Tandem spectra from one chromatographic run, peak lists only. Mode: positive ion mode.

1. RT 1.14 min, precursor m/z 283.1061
84.0461|0.057
110.0362|0.228
112.0390|0.082
131.0452|0.068
136.0087|0.098
136.0428|0.101
137.0492|0.079
138.0441|0.065
146.9962|0.084
150.1173|0.089
151.0621|1.000
153.0458|0.140
155.0048|0.059
178.1004|0.089

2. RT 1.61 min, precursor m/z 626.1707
84.0814|0.069
138.0518|0.086
138.0871|0.057
168.0588|0.061
188.0687|0.128
205.0924|0.166
331.0662|0.064
393.9715|0.075
540.0177|0.132
541.0123|0.158
559.0417|0.082
622.0302|0.133
623.0304|1.000
624.0424|0.287

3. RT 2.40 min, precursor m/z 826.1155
126.0552|0.040
138.0558|0.048
168.0622|0.040
182.0511|0.030
188.0703|0.513
189.0779|0.061
204.0867|0.103
205.0995|0.124
206.0960|0.037
214.0758|0.034
292.0988|0.038
621.9442|0.032
622.0295|1.000
623.0346|0.161

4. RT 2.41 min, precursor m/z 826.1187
138.0515|0.056
139.0617|0.068
144.0773|0.077
159.0905|0.040
167.0354|0.049
168.0620|0.055
188.0697|0.401
189.0714|0.071
204.0846|0.154
205.0946|0.357
366.1312|0.087
622.0271|1.000
623.0253|0.174
624.0273|0.057

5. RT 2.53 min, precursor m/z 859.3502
163.0590|0.563
168.0650|0.228
173.0921|0.399
186.0772|0.107
204.0866|1.000
205.0900|0.099
274.1416|0.157
325.1111|0.214
366.1386|0.508
454.2139|0.131
501.2712|0.179
528.1920|0.222
704.3463|0.529
705.3575|0.269

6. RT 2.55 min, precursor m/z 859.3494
145.0499|0.144
163.0596|0.646
168.0665|0.123
173.0920|0.462
186.0751|0.107
204.0867|1.000
205.0898|0.157
274.1371|0.138
325.1134|0.139
366.1390|0.549
454.2175|0.115
528.1916|0.168
704.3423|0.565
705.3445|0.219

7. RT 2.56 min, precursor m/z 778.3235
138.0569|0.152
145.0498|0.149
163.0602|0.327
168.0621|0.237
173.0937|0.272
186.0766|0.123
204.0858|1.000
205.0888|0.080
274.1383|0.184
366.1382|0.288
528.1861|0.120
532.2676|0.151
704.3442|0.409
705.3438|0.095

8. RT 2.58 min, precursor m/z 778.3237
138.0541|0.082
145.0508|0.164
163.0600|0.426
168.0663|0.162
173.0925|0.332
186.0758|0.106
204.0871|1.000
205.0899|0.125
274.1372|0.093
366.1399|0.233
528.1885|0.125
532.2612|0.112
704.3474|0.408
705.3507|0.181

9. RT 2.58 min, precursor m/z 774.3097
127.0385|0.089
145.0496|0.082
163.0606|0.361
173.0912|0.371
186.0744|0.109
204.0856|1.000
324.1301|0.117
366.1385|0.285
368.1258|0.083
431.2055|0.081
528.1946|0.076
532.2574|0.126
704.3391|0.260
705.3517|0.095

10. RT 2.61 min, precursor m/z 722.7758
175.0860|0.073
204.0816|0.073
209.0980|0.044
307.1103|0.178
308.1188|0.067
321.1382|0.052
324.1367|1.000
325.1407|0.127
326.1360|0.054
366.1322|0.054
368.1273|0.702
369.1259|0.146
370.1259|0.062
668.2497|0.058

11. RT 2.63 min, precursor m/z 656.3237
127.0406|0.101
145.0216|0.067
155.0825|0.054
187.1437|1.000
188.1519|0.135
204.0863|0.067
215.1403|0.465
216.1397|0.093
229.1612|0.084
231.1705|0.054
257.1402|0.072
324.1373|0.115
332.2235|0.122
360.1482|0.055

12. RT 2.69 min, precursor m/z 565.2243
130.0873|0.066
134.0963|1.000
135.1005|0.124
195.1125|0.082
197.1282|0.280
198.1326|0.048
223.1072|0.102
241.1199|0.056
283.1265|0.046
305.1479|0.050
349.1356|0.082
385.1639|0.067
386.1660|0.047
403.1751|0.046

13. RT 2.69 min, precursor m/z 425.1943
152.0687|0.119
156.0759|0.170
162.0554|0.270
174.0510|0.122
185.0989|0.122
196.0682|0.121
196.0981|0.842
213.1214|0.281
214.1082|1.000
232.1152|0.320
251.1374|0.122
389.1326|0.166
389.1752|0.654
390.1787|0.159

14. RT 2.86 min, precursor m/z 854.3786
126.0550|0.190
204.0908|0.344
217.1196|1.000
228.1346|0.755
230.0453|0.287
329.1830|0.878
330.1851|0.188
431.2143|0.949
432.2151|0.291
444.2480|0.537
532.2565|0.930
533.2642|0.138
647.3278|0.669
648.3295|0.312

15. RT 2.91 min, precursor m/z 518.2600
116.0686|0.124
126.0543|0.073
130.0632|0.074
146.0607|0.070
181.0983|0.509
184.0794|0.120
188.0745|0.076
195.1156|0.176
209.0919|0.745
213.1236|1.000
214.1238|0.162
310.1772|0.516
311.1762|0.105
318.0968|0.071

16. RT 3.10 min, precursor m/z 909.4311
145.0513|0.073
168.0677|0.079
190.0450|0.068
204.0864|0.119
216.1329|0.089
315.1463|0.068
366.1372|0.105
426.2370|0.122
455.2442|0.073
553.2659|1.000
554.2620|0.246
664.6506|0.066
668.2165|0.075
909.4298|0.109

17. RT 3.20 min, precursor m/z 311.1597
82.0640|0.061
98.0593|0.068
110.0731|0.079
117.0305|0.124
134.0985|0.059
136.0404|1.000
145.0287|0.089
147.0482|0.061
149.0585|0.122
162.1066|0.055
175.1318|0.064
177.0552|0.085
193.0753|0.064
232.1784|0.055

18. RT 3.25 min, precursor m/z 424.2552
120.0740|0.077
123.0548|1.000
124.0611|0.183
130.0683|0.080
134.0983|0.148
145.0264|0.066
156.0073|0.066
177.0510|0.079
184.0655|0.081
194.0851|0.084
200.1073|0.082
215.1381|0.073
238.1561|0.077
341.1513|0.066

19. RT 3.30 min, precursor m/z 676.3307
86.0948|0.200
129.1039|0.173
147.1136|0.366
181.0503|0.161
213.1208|0.208
218.1529|0.142
245.1281|0.171
273.1276|0.304
275.1699|0.636
386.2043|0.139
402.1682|0.557
404.2211|0.188
459.1940|0.316
676.3339|1.000

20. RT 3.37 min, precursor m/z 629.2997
116.0730|0.074
162.0560|0.043
177.0518|0.033
197.0930|0.039
198.1240|0.033
213.1232|1.000
214.1274|0.155
217.1069|0.035
310.1672|0.064
317.1557|0.032
327.1663|0.038
521.2162|0.041
539.2278|0.037
629.2943|0.038

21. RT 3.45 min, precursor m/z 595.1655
110.0711|0.315
156.0758|0.793
167.0700|0.170
173.0573|0.085
177.0543|1.000
248.1297|0.090
265.1556|0.296
266.1591|0.125
367.0870|0.092
409.0924|0.137
421.1081|0.087
439.0953|0.090
441.1982|0.077
457.1102|0.077

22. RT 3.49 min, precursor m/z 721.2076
146.0635|0.080
162.0554|0.672
190.0496|0.850
191.0524|0.118
207.0648|0.105
208.0593|1.000
209.0675|0.088
262.0657|0.077
270.0809|0.082
298.0713|0.086
316.0830|0.226
334.0933|0.206
352.1043|0.093
493.2829|0.221

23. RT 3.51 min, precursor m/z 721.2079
127.0401|0.195
162.0538|0.955
163.0522|0.192
173.0963|0.141
190.0509|1.000
207.0686|0.143
208.0609|0.917
209.0674|0.215
268.0816|0.133
292.1968|0.122
316.0853|0.167
334.0923|0.283
352.1010|0.168
493.2778|0.179

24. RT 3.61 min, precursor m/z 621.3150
120.0781|0.138
177.0557|0.151
263.1367|0.241
293.1534|0.112
295.1649|0.187
313.1741|0.124
323.1595|0.107
393.9683|0.115
413.9739|0.107
415.9685|0.136
475.9925|0.203
477.9925|0.328
540.0051|1.000
558.0150|0.307

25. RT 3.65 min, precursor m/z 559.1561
116.0718|0.021
146.0614|0.022
162.0551|1.000
163.0578|0.105
177.0551|0.021
190.0496|0.333
191.0516|0.037
208.0594|0.159
262.0772|0.024
268.0785|0.020

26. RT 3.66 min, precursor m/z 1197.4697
263.1367|0.240
334.0892|0.072
352.0940|0.070
353.1067|0.082
359.1824|0.087
555.2869|0.232
556.2753|0.099
585.3028|0.193
603.3062|0.082
621.3093|0.585
622.3239|0.185
639.3188|1.000
640.3243|0.383
642.2806|0.077

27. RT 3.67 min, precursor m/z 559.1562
146.0584|0.032
162.0549|1.000
163.0605|0.089
175.0856|0.025
177.0550|0.064
190.0494|0.374
191.0506|0.044
208.0607|0.109
209.0629|0.029
221.1250|0.023
229.1535|0.034
269.1495|0.096
279.1375|0.033
316.0847|0.023

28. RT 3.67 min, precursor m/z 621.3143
177.0518|0.114
222.0983|0.123
263.1382|0.320
295.1680|0.206
313.1742|0.127
393.9697|0.137
413.9792|0.151
415.9720|0.127
455.9827|0.148
475.9910|0.194
477.9896|0.354
540.0063|1.000
541.0142|0.114
558.0161|0.319

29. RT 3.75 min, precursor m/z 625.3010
120.0818|0.042
177.0512|0.038
187.1065|0.159
222.0978|0.095
263.1400|0.073
264.1415|0.052
335.1768|0.040
455.9881|0.042
477.9933|0.061
540.0088|0.175
541.0102|0.067
558.0164|0.057
622.0294|1.000
623.0322|0.376

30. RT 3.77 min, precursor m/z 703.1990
127.0406|0.128
146.0577|0.269
162.0544|1.000
174.0551|0.397
190.0499|0.563
191.0493|0.135
192.0689|0.181
207.0625|0.180
208.0598|0.494
268.0789|0.107
270.0764|0.114
316.0803|0.139
334.0961|0.238
352.1081|0.197

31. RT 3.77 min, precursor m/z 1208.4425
207.0636|0.044
263.1457|0.058
268.0840|0.045
362.2066|0.052
369.1254|0.044
421.2176|0.058
438.2390|1.000
439.2445|0.319
585.2996|0.043
615.2003|0.044
621.2975|0.093
639.3257|0.131
640.3288|0.054
724.3529|0.045

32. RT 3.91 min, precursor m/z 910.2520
162.0548|0.583
174.0525|0.148
190.0500|1.000
207.0650|0.238
208.0618|0.527
209.0787|0.088
263.1429|0.178
316.0811|0.206
318.1130|0.096
334.0900|0.445
352.1049|0.396
369.1161|0.091
514.2944|0.126
559.1594|0.201

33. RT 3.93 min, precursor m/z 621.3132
177.0559|0.113
218.1028|0.108
263.1388|0.177
313.1768|0.121
351.9592|0.104
393.9698|0.224
413.9784|0.154
415.9708|0.133
455.9881|0.182
475.9960|0.239
477.9904|0.505
540.0059|1.000
541.0085|0.180
558.0146|0.358

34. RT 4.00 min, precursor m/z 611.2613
177.0551|0.779
178.0612|0.089
184.0691|0.082
187.1389|0.064
190.0517|0.070
263.1361|0.102
269.0901|0.069
283.1535|0.072
301.1062|1.000
302.1080|0.133
329.1008|0.154
460.2615|0.089
462.2632|0.080
478.2630|0.091

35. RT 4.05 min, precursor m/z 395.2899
112.1143|0.037
119.0489|0.122
120.0793|0.087
133.0656|0.052
145.0267|0.064
145.0654|0.062
147.0444|1.000
148.1229|0.044
163.0389|0.379
187.1117|0.037
191.0698|0.040
204.1004|0.036
218.1194|0.053
243.0967|0.044

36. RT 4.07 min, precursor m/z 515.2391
126.0241|0.058
145.0277|0.326
146.0307|0.061
162.0563|0.101
177.0536|1.000
178.0574|0.084
204.1031|0.116
205.0892|0.080
248.1292|0.077
271.0572|0.136
304.1548|0.058
321.1830|0.094
335.2257|0.041
339.1898|0.064

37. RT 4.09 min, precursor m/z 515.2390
120.0788|0.058
145.0278|0.346
146.0591|0.055
147.0441|0.122
162.0599|0.077
177.0535|1.000
178.0568|0.064
204.1007|0.149
205.0852|0.067
271.0574|0.336
304.1472|0.052
321.1839|0.069
339.1888|0.064
421.2102|0.075

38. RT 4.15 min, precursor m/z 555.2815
108.0462|0.100
120.0805|0.186
130.0524|0.097
136.0387|1.000
146.0579|0.140
147.0424|0.086
204.1076|0.091
213.1304|0.109
221.1257|0.154
265.1502|0.235
273.1163|0.133
328.1679|0.077
511.2457|0.077
555.2770|0.130

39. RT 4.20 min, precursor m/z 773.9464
126.0216|0.050
337.2525|0.036
355.2607|0.032
462.2682|0.202
463.2693|0.069
464.2657|0.028
480.2770|1.000
481.2821|0.238
482.2795|0.068
483.2799|0.024
498.2893|0.221
499.2950|0.066
516.2977|0.086
517.2987|0.030

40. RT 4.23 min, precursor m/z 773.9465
126.0233|0.060
208.0641|0.031
337.2518|0.024
355.2615|0.028
462.2676|0.216
463.2668|0.062
480.2784|1.000
481.2816|0.368
482.2799|0.090
483.2727|0.023
498.2905|0.199
499.3007|0.069
500.2997|0.029
516.3004|0.088

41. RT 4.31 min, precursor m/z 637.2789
116.0710|0.093
145.0288|0.082
147.0489|0.064
162.0610|0.091
177.0541|1.000
178.0596|0.132
179.0696|0.080
207.0604|0.085
230.0827|0.070
247.1257|0.070
263.1360|0.126
313.1647|0.063
325.1863|0.125
326.2230|0.059

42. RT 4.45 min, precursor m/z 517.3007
116.0691|0.302
120.0852|0.433
126.0242|0.267
126.1268|0.197
148.1142|0.153
169.1347|0.186
177.0553|0.330
183.1494|0.126
211.1535|0.145
227.1749|1.000
255.1675|0.277
263.1406|0.242
299.0331|0.137
345.0362|0.223

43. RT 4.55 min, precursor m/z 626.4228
116.0712|0.069
147.0431|0.078
177.0548|0.115
185.1258|0.082
216.1346|0.089
227.1741|0.138
298.2107|0.129
484.2401|0.121
541.0055|0.181
559.0260|0.075
609.4066|0.091
623.0320|1.000
624.0326|0.458
626.4222|0.141

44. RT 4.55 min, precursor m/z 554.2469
116.0701|0.070
125.1011|0.078
145.0270|0.078
165.0979|0.063
196.1310|0.145
258.1503|0.075
264.2126|0.121
328.1612|0.068
337.2455|0.070
516.1830|0.068
518.2283|0.115
536.2177|0.135
536.2527|0.110
554.2466|1.000

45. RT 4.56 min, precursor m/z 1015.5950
207.0665|0.130
337.2604|0.126
462.2722|1.000
463.2693|0.351
464.2771|0.141
465.2834|0.119
480.2784|0.759
481.2723|0.230
498.2864|0.498
499.2165|0.155
499.2852|0.166
501.3056|0.149
516.2980|0.329
517.2987|0.175

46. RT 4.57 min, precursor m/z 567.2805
120.0819|0.116
162.0516|0.065
164.0722|0.116
170.1027|0.049
177.0556|0.071
177.1281|0.046
190.0527|0.094
192.0680|0.118
208.0573|0.048
249.1536|0.052
259.1098|0.151
261.1240|1.000
262.1238|0.147
516.1859|0.053

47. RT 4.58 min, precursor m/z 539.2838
110.0751|0.068
119.0853|0.072
148.0041|1.000
162.0545|0.069
337.2531|0.130
359.2320|0.125
377.2453|0.063
395.2570|0.208
413.2671|0.239
414.2770|0.085
484.2478|0.210
485.2486|0.104
502.2628|0.135
520.2634|0.074

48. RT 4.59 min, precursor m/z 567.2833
120.0805|0.078
160.0402|0.064
162.0513|0.062
184.0721|0.114
192.0692|0.105
197.1081|0.235
233.1298|0.062
259.1090|0.095
261.0760|0.057
261.1229|1.000
262.1245|0.149
310.1457|0.057
310.1924|0.195
516.1873|0.088

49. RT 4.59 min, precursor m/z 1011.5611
190.0524|0.117
207.0687|0.267
261.1694|0.143
374.2455|0.236
462.2670|1.000
463.2664|0.227
480.2776|0.757
481.2715|0.167
489.3101|0.179
496.2741|0.120
498.2238|0.111
498.2934|0.507
499.2773|0.186
516.2979|0.346

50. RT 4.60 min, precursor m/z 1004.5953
162.0574|0.084
207.0635|0.191
208.0585|0.103
229.1513|0.269
261.1547|0.248
329.2232|0.107
352.1035|0.083
374.2417|0.853
375.2451|0.224
462.2563|0.180
480.2764|0.159
489.3048|1.000
490.3091|0.349
973.2187|0.075

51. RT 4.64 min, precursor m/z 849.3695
147.0451|0.365
177.0540|1.000
178.0579|0.088
323.0909|0.323
326.2368|0.103
411.1914|0.194
439.1868|0.740
440.1909|0.166
557.2260|0.100
585.2231|0.294
586.2278|0.104
587.2346|0.114
615.2307|0.289
616.2370|0.101

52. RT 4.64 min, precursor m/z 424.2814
116.0692|0.100
117.0374|0.072
119.0485|0.189
145.0303|0.236
146.0241|0.075
147.0451|0.371
147.1128|0.084
148.0480|0.120
177.0537|0.502
213.1224|1.000
214.1288|0.106
229.1170|0.075
291.0641|0.087
323.0899|0.167

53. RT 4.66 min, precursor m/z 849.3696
147.0441|0.182
169.0941|0.149
177.0552|1.000
282.1808|0.282
308.2223|0.257
323.0876|0.221
326.2361|0.221
411.2017|0.327
413.2773|0.481
439.1836|0.680
440.1848|0.204
585.2304|0.223
587.2289|0.178
615.2224|0.215

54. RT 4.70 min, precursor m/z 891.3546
177.0549|1.000
178.0561|0.166
190.0447|0.097
207.0634|0.237
235.0941|0.121
291.1331|0.815
292.1371|0.106
352.0898|0.094
381.1315|0.207
382.1398|0.110
387.1399|0.234
403.1278|0.112
415.1410|0.128
439.1785|0.201

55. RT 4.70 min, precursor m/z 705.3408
126.0243|0.121
162.0545|0.335
165.0919|0.051
177.0515|0.055
190.0503|0.342
191.0513|0.047
207.0652|0.038
208.0610|1.000
209.0667|0.128
319.2397|0.036
337.2522|0.042
355.2635|0.067
480.2739|0.089
687.3273|0.043

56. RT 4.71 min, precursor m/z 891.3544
120.0797|0.130
177.0551|1.000
181.0491|0.236
208.0657|0.279
291.1351|0.806
292.1363|0.171
387.1449|0.213
413.1247|0.211
415.1391|0.147
433.1507|0.166
439.1826|0.201
565.2133|0.219
579.1856|0.210
580.1910|0.138

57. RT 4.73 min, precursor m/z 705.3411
110.0730|0.064
126.0221|0.183
162.0530|0.474
165.0866|0.067
177.0318|0.068
177.0524|0.117
190.0491|0.296
207.0700|0.080
208.0611|1.000
209.0658|0.065
263.1324|0.061
337.2505|0.070
462.2617|0.061
480.2811|0.113

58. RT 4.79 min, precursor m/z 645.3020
116.0705|0.122
145.0296|0.129
147.0411|0.179
177.0538|1.000
181.0479|0.134
191.0707|0.222
204.1018|0.214
234.1104|0.385
235.0990|0.119
305.1892|0.181
468.2438|0.331
469.2033|0.161
480.2464|0.125
498.2594|0.583

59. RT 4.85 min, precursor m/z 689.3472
126.0218|0.277
146.0594|0.415
147.1185|0.071
159.1153|0.069
174.0559|0.195
177.0529|0.053
184.0737|0.081
192.0669|1.000
193.0690|0.161
337.2538|0.110
338.2592|0.067
355.2554|0.105
462.2734|0.126
480.2845|0.112

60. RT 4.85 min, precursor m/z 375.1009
91.0561|0.066
95.0837|0.054
119.0903|0.081
121.0703|0.075
182.0598|0.225
183.0611|0.097
194.0622|0.051
195.0692|0.048
201.0928|0.051
228.0486|1.000
229.0513|0.153
230.0431|0.120
231.2069|0.064
256.0424|0.075

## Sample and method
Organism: Mus musculus
Instrument: maXis
Preparation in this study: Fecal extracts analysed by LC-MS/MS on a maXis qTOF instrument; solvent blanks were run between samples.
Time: 48 hours
Treatment: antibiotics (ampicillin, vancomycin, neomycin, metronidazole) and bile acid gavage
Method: maXis qTOF, LC-MS/MS
Material: feces
Dataset: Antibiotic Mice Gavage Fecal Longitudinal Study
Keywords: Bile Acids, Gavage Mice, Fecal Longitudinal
